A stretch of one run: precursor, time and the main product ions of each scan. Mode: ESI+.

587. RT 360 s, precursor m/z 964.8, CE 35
822.5		0.29
921.5		1.00

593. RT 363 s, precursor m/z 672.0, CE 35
351.0		0.07
363.7		0.21
548.0		0.21
563.2		0.30
600.5		0.11
607.8		0.11
628.9		0.25
630.4		1.00
631.2		0.21
634.0		0.20
636.4		0.34
640.7		0.37
647.2		0.51
650.5		0.08
654.8		0.37

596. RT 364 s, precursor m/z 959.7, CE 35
773.9		0.40
799.5		0.07
915.9		1.00
919.9		0.89
931.2		0.31
949.6		0.42

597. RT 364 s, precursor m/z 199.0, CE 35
68.9		0.56
71.8		0.23
78.9		0.24
80.9		0.49
82.9		0.90
86.0		0.18
92.9		0.29
94.9		0.43
96.9		0.98
99.9		0.35
106.9		0.53
110.9		0.53
114.0		0.43
120.9		0.51
125.1		0.27
128.0		0.28
157.8		1.00
181.1		0.88

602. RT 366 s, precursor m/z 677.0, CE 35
247.2		0.33
543.1		0.21
633.7		0.43
656.8		0.59
658.7		1.00
659.5		0.31
668.7		0.42

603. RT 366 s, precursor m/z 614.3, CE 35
221.1		0.32
279.1		0.47
283.2		0.14
307.4		0.10
323.3		0.39
361.0		0.42
479.0		0.13
518.2		1.00
533.9		0.24
534.9		0.42
572.7		0.43
574.0		0.27
593.5		0.80
594.5		0.16
595.7		0.87
596.5		0.78
597.5		0.83
606.0		0.41

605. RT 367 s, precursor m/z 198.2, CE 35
68.8		0.48
78.9		0.23
80.9		0.41
83.0		0.85
92.9		0.36
94.9		0.50
97.0		1.00
99.9		0.33
106.9		0.50
111.0		0.31
114.0		0.28
121.0		0.46
124.9		0.22
128.0		0.28
135.0		0.18
156.2		0.17
157.0		0.18
179.9		0.28

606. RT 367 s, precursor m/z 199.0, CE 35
68.8		0.35
71.9		0.23
80.9		0.45
82.9		0.90
85.9		0.21
92.9		0.38
95.0		0.44
96.9		1.00
99.9		0.35
106.9		0.38
111.0		0.41
114.0		0.24
121.1		0.52
124.7		0.22
128.0		0.29
158.0		0.56
163.1		0.22
181.0		0.71

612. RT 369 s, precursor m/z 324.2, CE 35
212.1		0.04
268.2		1.00

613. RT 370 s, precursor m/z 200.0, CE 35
158.8		1.00
182.1		0.02

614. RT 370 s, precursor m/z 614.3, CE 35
199.2		0.20
257.1		0.38
357.3		0.53
381.3		0.29
455.2		0.28
500.7		0.14
515.8		0.12
536.1		0.43
545.7		0.21
569.2		0.35
569.9		0.23
572.9		0.53
576.9		0.10
580.6		0.28
593.1		1.00
597.4		0.32
603.7		0.11
607.6		0.11

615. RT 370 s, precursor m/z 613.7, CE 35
251.9		0.26
269.4		0.19
325.3		0.22
356.2		0.09
357.0		0.09
358.3		1.00
415.2		0.17
533.6		0.27
568.9		0.48
572.9		0.24
583.9		0.10
585.7		0.88
592.4		0.60
596.4		0.25

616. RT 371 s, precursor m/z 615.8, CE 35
265.5		0.35
273.2		0.09
284.1		0.11
308.2		0.59
475.2		0.24
535.8		0.48
569.5		0.54
593.7		1.00
597.7		0.88

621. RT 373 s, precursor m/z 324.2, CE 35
212.0		0.03
268.2		1.00

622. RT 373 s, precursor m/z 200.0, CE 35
158.8		1.00
182.1		0.03

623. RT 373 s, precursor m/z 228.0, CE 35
186.9		1.00
209.0		0.03
210.1		0.05

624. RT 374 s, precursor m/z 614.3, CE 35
219.1		0.22
257.0		0.12
265.2		0.40
268.2		0.24
331.5		0.49
356.1		0.12
381.4		0.08
418.1		0.07
502.0		0.19
503.8		0.45
507.3		0.35
558.8		1.00
566.7		0.44
586.5		0.13
593.4		0.79
595.2		0.17
597.4		0.43
605.4		0.67

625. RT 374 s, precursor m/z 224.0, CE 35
97.9		0.02
164.8		0.04
178.0		0.05
180.0		0.04
182.2		0.10
182.9		1.00
196.0		0.05
200.8		0.09
206.1		0.18
207.0		0.23
208.0		0.13

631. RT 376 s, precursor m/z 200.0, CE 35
158.8		1.00

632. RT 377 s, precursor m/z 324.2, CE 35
212.1		0.03
268.2		1.00

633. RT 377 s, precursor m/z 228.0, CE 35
186.8		1.00
210.1		0.05

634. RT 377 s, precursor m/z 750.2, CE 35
476.5		0.14
581.2		0.27
685.8		0.27
695.2		0.28
709.0		1.00
731.5		0.24
741.4		0.72

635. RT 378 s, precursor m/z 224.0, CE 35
164.1		0.02
178.1		0.04
179.6		0.03
182.8		1.00
196.1		0.08
200.9		0.08
205.4		0.06
206.1		0.13
207.1		0.17
208.0		0.18
209.9		0.03
212.5		0.02

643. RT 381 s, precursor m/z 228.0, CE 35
186.9		1.00
199.8		0.02
209.0		0.02
209.9		0.03

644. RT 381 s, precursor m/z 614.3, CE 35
191.1		0.17
322.7		0.22
337.0		0.30
341.5		0.78
353.2		0.08
471.5		0.32
509.5		0.24
512.2		0.23
556.7		0.15
568.0		0.23
568.7		0.33
573.1		0.16
574.9		0.50
584.1		0.34
596.3		1.00
597.3		0.74
612.6		0.15

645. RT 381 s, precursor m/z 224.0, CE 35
164.9		0.03
178.0		0.05
180.0		0.02
183.0		1.00
195.9		0.08
200.9		0.07
205.4		0.04
206.1		0.13
207.1		0.20
208.0		0.08

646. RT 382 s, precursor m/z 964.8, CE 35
486.3		0.09
934.5		1.00
940.9		0.12
946.6		0.37

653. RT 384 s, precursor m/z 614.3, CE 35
257.0		0.16
305.4		0.41
307.3		1.00
366.1		0.49
478.2		0.30
501.8		0.17
549.4		0.20
568.0		0.30
570.5		0.16
586.7		0.33
596.0		0.57
598.3		0.07
601.8		0.30

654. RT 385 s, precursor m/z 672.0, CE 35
237.1		0.55
527.7		0.21
544.9		0.39
563.8		1.00
590.8		0.44
601.3		0.64
609.3		0.29
613.2		0.66
615.8		0.26
630.3		0.63
634.7		0.47
645.7		0.51
653.7		0.70
655.5		0.20

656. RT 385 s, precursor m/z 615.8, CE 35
372.0		0.29
414.4		0.24
490.9		0.27
515.1		0.12
570.1		0.48
570.7		0.60
580.0		0.79
580.7		0.59
595.1		1.00
613.5		0.50
615.9		0.96

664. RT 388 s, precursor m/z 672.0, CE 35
398.9		0.22
626.6		0.29
635.8		0.44
646.0		1.00
669.1		0.24

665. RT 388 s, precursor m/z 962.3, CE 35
939.9		1.00
943.4		0.12

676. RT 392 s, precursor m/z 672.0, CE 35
237.1		0.32
487.8		0.20
567.7		0.30
586.8		0.30
611.2		0.50
626.1		0.32
653.6		0.50
663.8		1.00

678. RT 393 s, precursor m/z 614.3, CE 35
223.0		0.11
275.0		0.12
305.3		0.29
306.9		0.22
308.4		0.36
356.4		0.24
419.0		0.20
540.0		0.12
567.9		0.37
569.4		0.15
572.8		0.14
578.1		0.18
584.1		1.00
595.7		0.84
597.4		0.70
598.2		0.14

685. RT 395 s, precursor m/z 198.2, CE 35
66.8		0.19
68.9		0.46
72.0		0.21
79.0		0.21
80.8		0.39
82.9		1.00
85.9		0.14
92.9		0.39
94.9		0.50
96.9		0.70
99.9		0.30
107.0		0.59
111.0		0.32
114.0		0.27
120.9		0.52
124.9		0.15
128.1		0.32
180.0		0.34

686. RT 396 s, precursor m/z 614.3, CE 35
177.0		0.31
263.1		0.13
321.4		0.08
371.4		0.28
391.3		0.09
397.4		0.26
470.1		0.20
531.8		0.41
534.9		0.12
549.1		0.41
564.5		1.00
576.7		0.21
587.8		0.18
595.0		0.12
596.0		0.13
596.7		0.13
612.4		0.28

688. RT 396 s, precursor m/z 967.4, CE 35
838.6		0.28
887.5		0.33
967.4		1.00

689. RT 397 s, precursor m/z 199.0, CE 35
68.9		0.46
71.9		0.19
80.9		0.29
82.8		0.85
92.9		0.40
94.9		0.36
96.8		1.00
99.9		0.28
106.9		0.50
108.8		0.19
110.9		0.41
120.9		0.43
125.0		0.20
128.0		0.25
157.9		0.50
163.0		0.25
180.2		0.21
181.1		0.64

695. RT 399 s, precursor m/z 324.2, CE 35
212.1		0.03
268.1		1.00

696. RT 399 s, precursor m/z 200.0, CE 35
158.8		1.00
176.8		0.02

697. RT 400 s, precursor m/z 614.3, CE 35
237.3		0.62
298.3		0.57
307.6		0.55
323.2		0.61
367.1		0.25
399.3		0.94
568.7		0.37
576.7		0.51
578.0		0.24
578.7		0.75
580.4		0.73
592.9		0.40
593.8		0.45
595.5		0.25
596.4		0.28
597.2		0.93
601.8		0.37
603.9		1.00

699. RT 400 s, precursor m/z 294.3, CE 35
172.8		0.04
249.1		1.00
251.0		0.02
252.9		0.06
253.8		0.07
276.0		0.07

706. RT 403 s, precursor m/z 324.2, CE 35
212.0		0.03
268.1		1.00

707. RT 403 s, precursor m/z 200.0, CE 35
158.9		1.00
182.1		0.03

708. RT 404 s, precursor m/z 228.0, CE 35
186.8		1.00
209.0		0.03
210.1		0.04

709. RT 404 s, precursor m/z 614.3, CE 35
176.9		0.22
333.4		0.65
376.3		0.18
411.3		0.33
496.9		0.59
568.1		0.11
573.0		0.12
582.4		0.74
591.8		0.21
593.7		0.35
595.9		0.72
597.0		1.00

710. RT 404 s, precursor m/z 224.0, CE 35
152.0		0.02
162.0		0.02
164.0		0.03
168.2		0.03
178.1		0.06
179.0		0.03
179.9		0.02
182.8		1.00
187.3		0.02
196.0		0.06
200.8		0.08
203.4		0.03
205.2		0.03
206.0		0.22
207.1		0.24
208.1		0.15
210.0		0.06

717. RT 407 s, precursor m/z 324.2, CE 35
212.0		0.04
268.1		1.00

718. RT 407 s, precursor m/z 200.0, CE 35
158.8		1.00
182.0		0.03

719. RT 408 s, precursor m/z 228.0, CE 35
186.9		1.00
210.0		0.04

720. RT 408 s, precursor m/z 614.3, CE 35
343.2		0.11
366.4		0.14
415.5		0.10
465.4		0.19
507.5		0.12
523.7		0.05
532.2		0.15
555.9		0.06
572.6		0.07
577.7		0.11
579.0		0.14
595.5		0.05
597.1		1.00
610.1		0.27

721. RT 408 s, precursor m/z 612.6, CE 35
249.4		0.12
291.4		0.19
293.1		0.13
357.1		0.28
387.4		0.13
466.0		0.15
509.6		0.12
514.0		0.25
553.6		0.64
564.3		0.38
567.0		0.18
570.9		0.13
582.1		0.27
589.2		0.22
594.2		0.19
594.9		1.00
595.9		0.50
613.0		0.64

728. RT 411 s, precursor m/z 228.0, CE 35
186.9		1.00
210.1		0.05

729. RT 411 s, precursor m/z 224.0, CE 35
163.9		0.02
165.0		0.02
178.5		0.03
182.9		1.00
194.0		0.03
195.0		0.04
196.1		0.09
200.8		0.06
205.5		0.02
206.1		0.18
207.0		0.15
208.1		0.19
209.9		0.03

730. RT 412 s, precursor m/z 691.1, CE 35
435.2		0.34
566.1		0.65
572.1		0.21
592.7		0.35
603.8		1.00
604.5		0.41
650.8		0.12
654.3		0.29

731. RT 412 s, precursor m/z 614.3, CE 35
221.2		0.07
307.1		0.19
358.3		0.26
455.3		0.09
456.9		0.32
516.8		0.21
518.1		0.12
520.5		0.43
553.4		0.15
567.6		0.16
597.2		1.00

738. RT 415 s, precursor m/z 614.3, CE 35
265.2		0.23
307.3		0.43
320.3		0.15
357.2		0.11
370.5		0.11
416.6		0.14
525.5		0.13
534.9		0.21
567.9		0.08
573.0		0.26
573.9		0.38
578.2		0.19
584.8		1.00
588.8		0.86
595.5		0.35
596.3		0.28
597.3		0.69
614.6		0.68

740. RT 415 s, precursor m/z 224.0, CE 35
153.1		0.02
178.1		0.08
179.6		0.03
182.8		1.00
196.1		0.11
200.7		0.07
203.5		0.03
206.1		0.22
207.1		0.20
207.9		0.20
209.1		0.04

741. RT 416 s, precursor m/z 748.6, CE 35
486.3		0.74
602.9		0.69
620.1		1.00
651.7		0.66
722.7		0.72

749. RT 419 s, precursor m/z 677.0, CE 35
546.8		0.12
564.3		0.30
579.0		0.63
598.4		0.39
622.0		0.14
634.8		0.55
635.9		0.31
649.7		0.25
662.7		1.00
665.2		0.28

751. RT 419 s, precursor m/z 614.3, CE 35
221.0		0.16
285.3		0.48
309.8		0.12
381.2		0.65
455.0		0.32
478.1		0.19
527.1		0.22
568.0		0.45
572.7		0.28
576.2		0.28
584.0		0.44
595.0		0.91
595.9		1.00
596.7		0.57
597.7		0.13

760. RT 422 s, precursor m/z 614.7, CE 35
269.1		0.17
292.9		0.17
323.1		0.28
455.9		0.40
511.2		0.26
551.0		0.21
556.7		1.00
568.7		0.29
570.8		0.15
572.6		0.11
575.0		0.44
579.0		0.20
586.5		0.45
593.8		0.71
595.8		0.16
597.2		0.15
614.7		0.42

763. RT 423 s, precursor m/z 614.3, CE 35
307.2		0.33
349.4		0.29
361.8		0.35
509.3		0.76
518.1		0.25
567.7		0.18
573.9		0.29
574.7		0.66
575.8		1.00
578.8		0.54
589.0		0.15
596.0		0.26
597.1		0.47
598.6		0.25
612.8		0.63

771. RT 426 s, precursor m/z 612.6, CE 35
214.0		0.39
271.2		0.22
355.3		0.22
357.0		0.20
403.5		0.52
481.2		0.62
595.1		1.00
596.3		0.34

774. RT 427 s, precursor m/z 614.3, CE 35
357.5		0.52
457.4		0.06
459.5		0.12
548.3		0.13
567.4		0.25
569.4		0.10
576.1		0.44
584.6		1.00
587.3		0.09
596.0		0.59
597.4		0.23
601.2		0.20
609.0		0.25

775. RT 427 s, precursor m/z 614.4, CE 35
265.0		0.20
307.3		0.33
323.0		0.45
371.3		0.47
415.5		0.16
483.9		0.21
527.0		0.53
569.5		0.08
571.0		1.00
573.8		0.56
587.9		0.13
590.7		0.13
594.8		0.52
596.5		0.56

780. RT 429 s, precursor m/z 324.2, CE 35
212.0		0.03
268.1		1.00

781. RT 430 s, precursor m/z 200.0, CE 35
158.8		1.00
176.7		0.02
182.1		0.03

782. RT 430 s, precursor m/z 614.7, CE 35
222.9		0.19
398.4		0.25
421.3		0.48
469.0		0.39
481.7		0.15
491.7		0.39
500.1		0.93
533.3		0.61
541.0		1.00
568.0		0.32
568.8		0.42
573.8		0.22
595.9		0.98
596.9		0.79
597.5		0.29
602.8		0.36
614.9		0.22

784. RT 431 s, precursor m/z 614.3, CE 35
226.0		0.26
307.3		0.40
308.2		0.28
322.9		0.05
540.7		0.15
556.8		0.18
568.1		0.27
588.9		0.07
596.4		0.16
597.2		0.08
599.2		0.07
599.8		0.23
601.8		1.00
604.8		0.29

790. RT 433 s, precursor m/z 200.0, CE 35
158.8		1.00
176.8		0.02
182.1		0.03

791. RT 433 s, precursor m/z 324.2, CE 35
212.0		0.03
268.2		1.00

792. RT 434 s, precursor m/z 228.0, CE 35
186.9		1.00
204.8		0.02
210.1		0.04

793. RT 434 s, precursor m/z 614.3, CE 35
221.1		0.31
307.5		0.20
352.9		1.00
359.3		0.08
429.6		0.25
470.2		0.50
515.0		0.41
552.8		0.42
570.8		0.53
573.0		0.45
596.3		0.66

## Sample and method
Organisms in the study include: Daucus carota, Capsicum annuum, Malus pumila, Brassica oleracea var. italica
Mass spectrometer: LTQ-FT (Thermo Fisher Scientific)
Sample: tissue: peeled fruit; isolate: KDRI2022_SE62_KP010; organism: Citrus unshiu
Dataset: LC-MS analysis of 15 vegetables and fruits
